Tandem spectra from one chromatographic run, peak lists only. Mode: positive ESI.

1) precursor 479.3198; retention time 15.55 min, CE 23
[202.0890, 100%]
[202.0657, 77%]
[334.8523, 51%]
[127.8519, 44%]
[175.8400, 44%]
[57.9773, 43%]
[175.8962, 42%]

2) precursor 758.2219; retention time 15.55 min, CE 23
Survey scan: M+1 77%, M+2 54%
[299.0616, 100%]
[429.0882, 65%]
[503.1071, 49%]
[355.0701, 46%]
[415.0359, 45%]
[281.0510, 35%]
[359.0287, 28%]
[239.0951, 20%]
[221.0847, 15%]
[341.0187, 10%]
[225.0429, 10%]
[149.0453, 9%]
[295.1034, 9%]
[758.2221, 8%]
[167.0556, 7%]
[202.0890, 7%]
[184.0741, 6%]
[299.0818, 6%]

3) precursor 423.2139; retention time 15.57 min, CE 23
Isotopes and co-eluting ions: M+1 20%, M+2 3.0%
[59.6671, 100%]
[160.7182, 98%]
[59.5213, 97%]
[258.7296, 97%]
[105.4939, 82%]
[50.7442, 82%]
[55.0635, 81%]
[91.3736, 78%]

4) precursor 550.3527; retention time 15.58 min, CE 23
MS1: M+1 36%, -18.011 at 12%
[254.2507, 100%]
[508.9599, 95%]
[518.5128, 95%]
[105.8480, 85%]
[91.0520, 84%]
[455.9542, 83%]
[68.9915, 82%]
[131.8873, 81%]

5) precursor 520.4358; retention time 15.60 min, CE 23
[180.7871, 100%]
[95.0397, 99%]
[439.7922, 95%]
[148.8297, 94%]
[319.6892, 94%]
[71.0188, 90%]

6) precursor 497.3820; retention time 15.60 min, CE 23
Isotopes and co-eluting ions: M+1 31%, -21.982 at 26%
[497.3803, 100%]
[411.4543, 9%]
[89.0598, 9%]
[198.1768, 7%]
[63.0856, 7%]

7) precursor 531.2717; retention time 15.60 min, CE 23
[531.2714, 100%]
[370.3055, 4%]
[258.9484, 3%]
[369.3011, 3%]
[89.9394, 3%]
[351.1685, 3%]
[291.9462, 3%]
[182.7840, 3%]
[266.1744, 3%]

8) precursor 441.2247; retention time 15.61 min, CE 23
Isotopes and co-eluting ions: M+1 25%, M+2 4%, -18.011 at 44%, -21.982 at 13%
[441.2245, 100%]
[441.2907, 8%]

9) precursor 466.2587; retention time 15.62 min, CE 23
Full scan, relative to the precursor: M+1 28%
[202.0656, 100%]
[315.6575, 49%]
[67.0605, 49%]
[167.0378, 49%]
[192.9364, 43%]

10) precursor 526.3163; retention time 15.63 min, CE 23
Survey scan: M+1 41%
[441.2242, 100%]
[327.2005, 45%]
[457.2142, 20%]
[279.9911, 18%]
[251.7594, 18%]
[101.9234, 17%]
[460.0627, 16%]
[302.3700, 15%]

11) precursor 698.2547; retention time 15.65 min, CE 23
[102.1276, 100%]
[295.1033, 40%]
[537.4877, 36%]
[509.4579, 35%]
[239.0948, 26%]
[369.1219, 23%]
[299.0623, 19%]
[692.4509, 16%]
[611.9460, 15%]
[223.9188, 14%]
[406.0165, 13%]
[554.3666, 13%]
[388.2720, 13%]
[75.0054, 12%]
[336.1695, 12%]

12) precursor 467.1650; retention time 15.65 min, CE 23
[399.1783, 100%]
[89.0597, 72%]
[352.0020, 69%]
[284.0637, 61%]

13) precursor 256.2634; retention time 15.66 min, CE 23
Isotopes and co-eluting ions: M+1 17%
[256.2633, 100%]
[256.1864, 1%]

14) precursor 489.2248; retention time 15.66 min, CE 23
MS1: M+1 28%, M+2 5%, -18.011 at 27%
[489.2248, 100%]
[433.2507, 1%]
[377.1882, 1%]
[167.2070, 1%]
[124.8811, 1%]
[438.4088, 1%]
[337.3292, 1%]
[409.0797, 1%]
[291.8957, 1%]

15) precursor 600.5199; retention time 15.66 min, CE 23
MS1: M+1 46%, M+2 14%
[588.5757, 100%]
[415.2551, 89%]
[177.1120, 86%]
[133.0856, 85%]
[460.7796, 75%]
[429.8381, 72%]

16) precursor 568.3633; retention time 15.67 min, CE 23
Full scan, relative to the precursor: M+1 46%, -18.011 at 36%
[483.2703, 100%]
[156.1210, 35%]
[71.8802, 34%]
[74.8936, 30%]
[399.0367, 29%]
[66.0550, 28%]

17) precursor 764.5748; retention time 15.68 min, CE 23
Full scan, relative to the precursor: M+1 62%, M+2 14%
[102.1276, 100%]
[663.4554, 23%]
[607.3893, 10%]
[657.3443, 5%]
[503.4870, 5%]
[554.7275, 5%]
[538.4111, 4%]
[455.9780, 4%]
[110.8429, 4%]
[543.1910, 4%]

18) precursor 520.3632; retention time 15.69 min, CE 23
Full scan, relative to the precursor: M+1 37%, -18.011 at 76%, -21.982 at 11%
[275.9783, 100%]
[417.1561, 98%]
[186.0457, 94%]
[325.2558, 93%]
[351.0186, 90%]
[59.0489, 90%]

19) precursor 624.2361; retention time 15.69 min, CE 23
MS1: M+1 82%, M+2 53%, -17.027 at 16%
[202.0890, 100%]
[134.1171, 57%]
[500.0394, 54%]
[484.4071, 51%]
[476.6591, 50%]
[369.2671, 47%]

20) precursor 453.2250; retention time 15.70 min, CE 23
[453.2243, 100%]
[81.0699, 6%]
[95.0854, 5%]
[127.1116, 4%]
[57.0699, 4%]
[155.1430, 4%]
[334.6575, 3%]
[77.0898, 3%]
[346.9358, 3%]
[133.0853, 3%]
[385.7261, 3%]
[195.0556, 3%]
[77.9223, 3%]
[165.8714, 2%]

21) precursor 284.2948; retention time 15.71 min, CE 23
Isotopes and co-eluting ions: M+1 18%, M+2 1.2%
[284.2946, 100%]

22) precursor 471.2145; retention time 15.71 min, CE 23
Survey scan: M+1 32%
[471.2138, 100%]
[202.0655, 4%]
[405.3194, 4%]
[314.1561, 2%]
[104.8586, 2%]
[69.8816, 2%]
[100.1059, 2%]

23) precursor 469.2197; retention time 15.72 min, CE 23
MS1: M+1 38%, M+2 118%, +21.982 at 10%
[469.2194, 100%]
[124.9201, 3%]
[53.0557, 3%]
[432.7837, 3%]
[203.0450, 3%]
[280.2756, 3%]
[378.9053, 2%]

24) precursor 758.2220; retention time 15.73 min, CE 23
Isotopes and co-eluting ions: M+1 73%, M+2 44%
[299.0618, 100%]
[429.0888, 56%]
[503.1075, 46%]
[355.0704, 41%]
[415.0370, 37%]
[281.0511, 35%]
[359.0278, 26%]
[221.0847, 15%]
[239.0947, 14%]
[341.0193, 14%]
[149.0450, 13%]
[167.0559, 9%]
[184.0736, 9%]
[225.0436, 8%]
[758.2294, 7%]
[295.1041, 6%]
[338.8542, 4%]
[283.3206, 3%]

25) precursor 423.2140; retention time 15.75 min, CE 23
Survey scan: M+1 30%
[423.2138, 100%]
[89.0596, 2%]
[77.0913, 1%]
[338.1274, 1%]
[133.0857, 1%]
[57.9222, 1%]
[310.9119, 1%]
[293.0780, 1%]

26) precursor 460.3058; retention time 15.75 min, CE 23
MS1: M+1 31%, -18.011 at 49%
[235.2019, 100%]
[104.9188, 93%]
[270.8662, 85%]
[59.9352, 78%]

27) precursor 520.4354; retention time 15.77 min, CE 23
[342.6681, 100%]
[213.0974, 94%]
[68.9764, 94%]
[421.4485, 93%]
[418.9700, 92%]
[60.9301, 90%]
[231.2462, 90%]
[103.9202, 87%]
[116.8360, 86%]
[424.4089, 85%]
[324.6651, 79%]
[124.9004, 77%]

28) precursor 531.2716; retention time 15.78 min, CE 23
[531.2718, 100%]
[370.3038, 5%]
[475.4008, 4%]
[93.8853, 3%]
[430.2972, 3%]
[85.9538, 3%]
[97.0234, 3%]
[76.1109, 3%]
[229.9048, 3%]
[239.1762, 3%]

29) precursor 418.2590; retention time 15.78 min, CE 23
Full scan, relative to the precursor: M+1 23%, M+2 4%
[268.8804, 100%]
[260.7825, 82%]

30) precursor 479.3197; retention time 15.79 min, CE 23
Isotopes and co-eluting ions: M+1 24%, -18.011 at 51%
[421.1605, 100%]
[455.7569, 80%]
[437.4200, 80%]
[313.6768, 77%]
[108.9224, 76%]
[254.1546, 76%]
[106.0058, 72%]
[78.0556, 69%]
[69.0403, 68%]
[144.8298, 68%]

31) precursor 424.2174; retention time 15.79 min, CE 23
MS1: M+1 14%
[424.2171, 100%]
[202.0657, 6%]
[294.2040, 4%]
[402.7482, 4%]
[229.8973, 4%]
[196.0556, 3%]
[277.7906, 3%]
[143.1407, 3%]

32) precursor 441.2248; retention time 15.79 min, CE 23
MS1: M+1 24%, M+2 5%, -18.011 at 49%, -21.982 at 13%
[441.2244, 100%]
[202.0656, 1%]

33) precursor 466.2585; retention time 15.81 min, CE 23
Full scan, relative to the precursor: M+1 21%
[381.1668, 100%]
[320.8540, 93%]
[98.1147, 83%]
[241.2468, 78%]
[373.3004, 78%]

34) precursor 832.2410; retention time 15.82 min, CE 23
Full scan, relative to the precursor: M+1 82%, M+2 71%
[355.0698, 100%]
[299.0618, 30%]
[429.0895, 19%]
[221.0850, 18%]
[239.0959, 12%]
[415.0370, 12%]
[281.0510, 11%]
[280.1717, 8%]
[359.0302, 8%]
[577.3848, 7%]
[631.4041, 7%]
[295.8733, 6%]
[143.9663, 6%]
[187.2297, 6%]

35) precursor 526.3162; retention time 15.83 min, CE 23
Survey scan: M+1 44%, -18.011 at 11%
[441.2242, 100%]
[327.2016, 38%]
[107.9668, 28%]
[133.0861, 24%]
[212.2704, 16%]
[379.0859, 13%]
[186.9912, 12%]
[138.9671, 12%]

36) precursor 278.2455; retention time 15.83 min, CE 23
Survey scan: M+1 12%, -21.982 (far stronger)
[278.2457, 100%]
[149.0232, 48%]
[197.1753, 18%]
[80.9478, 17%]
[101.0768, 15%]

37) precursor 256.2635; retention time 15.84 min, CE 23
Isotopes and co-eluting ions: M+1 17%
[256.2632, 100%]

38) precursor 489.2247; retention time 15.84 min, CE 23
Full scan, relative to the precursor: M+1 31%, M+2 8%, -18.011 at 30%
[489.2248, 100%]
[433.2491, 1%]
[148.1407, 1%]
[348.3733, 1%]
[377.1876, 1%]
[85.9100, 1%]
[149.0449, 1%]
[125.9640, 1%]
[56.0245, 1%]

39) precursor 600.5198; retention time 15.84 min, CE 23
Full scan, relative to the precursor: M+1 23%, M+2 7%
[549.9412, 100%]
[199.2363, 84%]
[261.1449, 79%]
[210.8351, 77%]

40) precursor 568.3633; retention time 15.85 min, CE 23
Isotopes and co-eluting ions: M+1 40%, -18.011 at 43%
[483.2705, 100%]
[333.7902, 33%]
[210.8380, 30%]
[188.0753, 29%]
[104.0376, 29%]
[340.3283, 29%]
[333.8171, 29%]
[232.0459, 29%]
[235.8592, 28%]
[416.0980, 25%]
[65.9873, 25%]

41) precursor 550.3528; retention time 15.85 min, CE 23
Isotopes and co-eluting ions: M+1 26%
[256.2694, 100%]
[84.8669, 98%]
[397.6911, 94%]
[361.8817, 94%]
[232.1325, 93%]
[302.7931, 90%]
[149.9078, 89%]
[125.9545, 80%]

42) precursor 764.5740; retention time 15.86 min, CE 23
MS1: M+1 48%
[102.1276, 100%]
[663.4532, 31%]
[607.3929, 15%]
[202.0890, 7%]
[85.1012, 5%]
[370.3125, 5%]
[436.0187, 5%]
[341.3760, 5%]
[93.0954, 5%]
[691.6109, 5%]
[383.0957, 4%]
[487.5772, 4%]
[193.1091, 4%]

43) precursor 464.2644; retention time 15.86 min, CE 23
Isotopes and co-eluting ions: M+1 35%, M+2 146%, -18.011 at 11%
[423.9948, 100%]
[320.3869, 97%]
[231.0662, 91%]
[110.8752, 90%]
[115.0335, 87%]
[161.9229, 86%]
[125.9216, 77%]

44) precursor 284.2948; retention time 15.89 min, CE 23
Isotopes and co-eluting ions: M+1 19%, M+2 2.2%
[284.2946, 100%]

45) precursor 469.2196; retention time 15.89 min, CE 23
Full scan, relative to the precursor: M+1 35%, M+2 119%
[469.2194, 100%]
[202.0890, 6%]
[187.2029, 3%]
[54.0443, 3%]
[65.9989, 3%]

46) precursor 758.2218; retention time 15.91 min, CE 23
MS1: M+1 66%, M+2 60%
[299.0617, 100%]
[429.0889, 70%]
[503.1075, 54%]
[355.0703, 48%]
[415.0364, 45%]
[281.0513, 42%]
[359.0282, 35%]
[221.0847, 17%]
[239.0955, 17%]
[341.0184, 14%]
[149.0451, 13%]
[184.0732, 9%]
[295.1042, 8%]
[167.0557, 8%]
[758.2252, 7%]
[299.0818, 7%]
[102.1274, 5%]
[623.5592, 5%]

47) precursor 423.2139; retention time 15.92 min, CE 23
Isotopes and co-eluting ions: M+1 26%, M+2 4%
[423.2140, 100%]
[89.0597, 2%]
[133.0860, 1%]
[259.2315, 1%]
[127.9576, 1%]

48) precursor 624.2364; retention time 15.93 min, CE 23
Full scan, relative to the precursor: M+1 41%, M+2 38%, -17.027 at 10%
[369.1217, 100%]
[330.3051, 88%]
[194.8029, 84%]
[411.1782, 83%]
[239.0953, 82%]

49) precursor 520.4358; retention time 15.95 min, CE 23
[338.3513, 100%]
[449.1462, 100%]
[248.3060, 96%]
[466.9098, 94%]
[215.0358, 94%]
[68.9705, 93%]
[279.8221, 87%]
[89.9276, 85%]

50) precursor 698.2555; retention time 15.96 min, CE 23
[102.1277, 100%]
[295.1031, 49%]
[509.4567, 48%]
[239.0948, 45%]
[369.1223, 42%]
[225.0430, 29%]
[202.0658, 29%]
[221.0847, 27%]
[481.4234, 26%]
[537.4897, 26%]
[149.0452, 22%]
[453.3904, 21%]
[370.1214, 18%]
[299.0618, 18%]
[351.6797, 18%]
[515.8774, 17%]
[655.8389, 16%]
[105.9689, 16%]

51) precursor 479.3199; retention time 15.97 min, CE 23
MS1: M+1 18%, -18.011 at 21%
[202.0657, 100%]
[206.1576, 68%]
[319.8193, 64%]
[428.6898, 64%]
[102.0067, 58%]
[55.0494, 57%]

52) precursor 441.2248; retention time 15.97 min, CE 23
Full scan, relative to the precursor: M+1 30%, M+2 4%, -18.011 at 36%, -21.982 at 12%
[441.2246, 100%]
[441.2915, 7%]

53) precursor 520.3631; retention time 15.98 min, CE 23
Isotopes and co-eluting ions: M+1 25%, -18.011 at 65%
[361.4099, 100%]
[74.0870, 91%]
[106.8813, 83%]
[257.9684, 81%]

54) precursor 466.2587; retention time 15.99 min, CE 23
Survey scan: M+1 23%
[381.1672, 100%]
[294.1400, 56%]
[54.9668, 50%]
[69.8975, 50%]
[251.0439, 46%]

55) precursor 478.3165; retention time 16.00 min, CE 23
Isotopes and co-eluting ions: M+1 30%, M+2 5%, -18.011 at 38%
[88.6682, 100%]
[106.1176, 100%]
[315.3008, 100%]
[72.1683, 92%]
[86.2727, 91%]
[104.6943, 87%]
[183.3246, 86%]
[60.1532, 85%]
[299.1379, 79%]

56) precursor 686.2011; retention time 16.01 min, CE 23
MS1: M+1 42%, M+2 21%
[431.0860, 100%]
[429.0878, 45%]
[430.0898, 41%]
[355.0700, 36%]
[357.0670, 35%]
[359.0282, 24%]
[356.0710, 21%]
[686.2006, 21%]
[361.0268, 20%]
[360.0291, 18%]
[239.0955, 15%]
[225.0427, 12%]
[341.0179, 11%]
[343.0155, 8%]
[299.0615, 8%]
[73.0469, 8%]
[241.0919, 6%]
[247.8300, 6%]

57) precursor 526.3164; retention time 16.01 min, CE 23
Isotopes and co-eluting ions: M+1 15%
[441.2246, 100%]
[327.2015, 23%]
[107.9667, 17%]
[133.0860, 16%]
[438.8243, 10%]
[304.3522, 10%]
[123.9771, 10%]
[135.8792, 9%]

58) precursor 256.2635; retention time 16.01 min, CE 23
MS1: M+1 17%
[256.2632, 100%]
[256.1861, 1%]

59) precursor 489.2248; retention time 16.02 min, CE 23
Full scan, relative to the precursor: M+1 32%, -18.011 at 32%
[489.2249, 100%]
[433.2499, 2%]
[377.1884, 1%]
[255.2598, 1%]
[278.7348, 1%]
[153.0896, 1%]
[93.9763, 1%]
[462.8641, 1%]
[144.8170, 1%]
[90.0880, 1%]
[72.0202, 1%]
[144.1346, 1%]
[414.3616, 1%]

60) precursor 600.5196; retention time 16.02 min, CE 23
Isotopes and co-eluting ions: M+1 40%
[202.0889, 100%]
[196.0216, 58%]
[128.8786, 57%]
[343.9136, 57%]
[505.3635, 53%]
[309.9227, 52%]
[118.9787, 51%]
[213.0904, 50%]
[187.1607, 50%]
[119.8334, 49%]

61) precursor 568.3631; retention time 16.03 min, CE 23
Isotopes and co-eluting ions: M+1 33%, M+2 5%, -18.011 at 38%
[483.2708, 100%]
[314.7979, 33%]
[171.8853, 30%]
[107.0567, 30%]

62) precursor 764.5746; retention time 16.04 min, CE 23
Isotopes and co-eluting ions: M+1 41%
[102.1276, 100%]
[663.4537, 21%]
[607.3904, 16%]
[391.6727, 5%]
[85.1011, 5%]
[542.3198, 5%]
[626.4788, 4%]
[345.6947, 4%]
[295.6862, 4%]

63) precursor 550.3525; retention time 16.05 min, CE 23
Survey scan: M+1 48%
[202.0891, 100%]
[384.7815, 71%]
[457.3833, 58%]
[120.9252, 57%]
[463.8585, 56%]

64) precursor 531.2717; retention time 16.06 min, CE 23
[531.2717, 100%]
[202.0657, 5%]
[168.8459, 3%]
[354.4098, 3%]
[265.8462, 3%]
[345.8500, 3%]
[196.8255, 3%]
[404.4409, 3%]
[99.9121, 3%]

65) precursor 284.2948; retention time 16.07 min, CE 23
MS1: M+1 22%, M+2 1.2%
[284.2947, 100%]

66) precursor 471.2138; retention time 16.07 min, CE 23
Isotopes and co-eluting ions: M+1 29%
[471.2140, 100%]
[176.0077, 3%]
[237.1338, 3%]
[67.9812, 2%]
[62.9077, 2%]
[229.2863, 2%]
[391.1817, 2%]
[151.9924, 2%]
[377.9409, 2%]

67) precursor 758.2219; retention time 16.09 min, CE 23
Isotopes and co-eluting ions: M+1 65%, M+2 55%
[299.0617, 100%]
[503.1072, 57%]
[429.0891, 56%]
[355.0702, 49%]
[415.0366, 43%]
[281.0510, 36%]
[359.0294, 32%]
[239.0952, 27%]
[221.0849, 13%]
[341.0186, 10%]
[149.0449, 10%]
[758.2213, 10%]
[225.0432, 9%]
[167.0558, 8%]
[295.1035, 8%]
[202.0890, 6%]
[299.0818, 6%]
[184.0742, 6%]

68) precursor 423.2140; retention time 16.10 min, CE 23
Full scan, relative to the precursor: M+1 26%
[423.2140, 100%]
[89.0598, 2%]
[202.0657, 2%]
[133.0858, 1%]
[53.0445, 1%]
[324.8250, 1%]

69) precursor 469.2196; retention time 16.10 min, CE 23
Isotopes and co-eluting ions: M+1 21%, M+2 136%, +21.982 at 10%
[469.2192, 100%]
[326.1142, 3%]
[215.9339, 2%]
[108.1259, 2%]

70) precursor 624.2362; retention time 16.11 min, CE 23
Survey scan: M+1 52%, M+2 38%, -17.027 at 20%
[203.0853, 100%]
[295.1024, 38%]
[473.3901, 19%]
[338.2469, 17%]

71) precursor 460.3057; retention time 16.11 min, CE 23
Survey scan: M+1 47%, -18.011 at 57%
[361.8119, 100%]
[460.3037, 96%]
[115.0630, 86%]
[208.0999, 86%]
[198.1871, 85%]
[436.5147, 85%]
[426.7336, 84%]
[128.9351, 80%]
[171.9947, 80%]
[369.7439, 77%]
[73.9486, 75%]

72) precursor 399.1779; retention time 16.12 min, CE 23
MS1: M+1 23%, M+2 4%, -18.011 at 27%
[399.1776, 100%]
[134.1174, 1%]
[380.3521, 1%]
[116.1069, 1%]
[381.3560, 1%]

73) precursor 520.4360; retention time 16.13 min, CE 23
[159.7682, 100%]
[125.3063, 83%]
[271.5859, 80%]
[106.0745, 72%]
[68.5294, 72%]
[176.6331, 72%]
[56.4069, 70%]
[375.5014, 62%]
[122.6101, 61%]
[358.4310, 60%]
[492.9331, 59%]
[62.5894, 58%]

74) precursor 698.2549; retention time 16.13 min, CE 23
[102.1277, 100%]
[369.1228, 49%]
[537.4861, 38%]
[239.0949, 37%]
[221.0847, 35%]
[295.1041, 22%]
[233.9069, 17%]
[365.9797, 17%]

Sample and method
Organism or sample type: Homo sapiens
Instrument: Thermo Orbitrap Exploris 240
Preparation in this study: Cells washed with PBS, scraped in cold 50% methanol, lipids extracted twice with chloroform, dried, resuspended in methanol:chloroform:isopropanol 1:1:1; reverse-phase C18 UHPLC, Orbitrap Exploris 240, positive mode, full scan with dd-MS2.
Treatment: mock infection
Time: 48 hours post infection
Material: cultured fibroblast cells
Strain: HFF-hTERT fibroblasts
Sample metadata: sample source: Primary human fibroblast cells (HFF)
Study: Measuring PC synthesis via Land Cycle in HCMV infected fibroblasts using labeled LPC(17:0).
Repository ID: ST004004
